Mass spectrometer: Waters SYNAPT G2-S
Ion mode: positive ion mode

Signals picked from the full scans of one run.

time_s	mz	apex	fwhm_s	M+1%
568	228.158	1.1e3	25	-
568	839.651	9.4e2	46	-
568	837.611	7.3e2	46	-
568	838.233	7.1e2	124	-
568	236.164	6.7e2	66	-
568	710.202	6.3e2	53	-
568	311.193	6.1e2	25	-
572	384.224	7.4e2	75	-
572	280.174	7.3e2	70	-
572	242.284	6.3e2	29	-
572	324.201	6.0e2	29	-
572	813.594	5.9e2	33	-
572	585.351	5.7e2	41	-
572	451.362	5.0e2	49	-
572	506.314	4.8e2	49	-
572	379.192	4.8e2	20	-
577	222.988	8.4e2	16	-
577	283.263	6.9e2	29	-
577	580.320	5.6e2	49	-
580	797.397	1.1e3	49	-
580	359.204	9.7e2	17	-
580	127.073	7.2e2	121	-
580	349.159	6.9e2	66	-
580	342.018	6.2e2	41	-
580	225.144	6.1e2	66	-
580	227.201	5.6e2	78	-
580	199.180	5.6e2	66	-
580	244.117	5.5e2	24	-
584	371.226	1.1e3	245	-
584	375.098	1.0e3	131	-
584	590.811	8.6e2	46	66
584	357.211	8.3e2	73	-
584	399.357	8.1e2	166	-
584	846.353	7.9e2	33	-
584	475.152	7.6e2	46	-
584	666.244	6.5e2	25	-
584	242.185	6.2e2	34	-
584	831.665	6.0e2	58	-
584	445.259	5.1e2	29	-
589	429.241	1.2e3	34	-
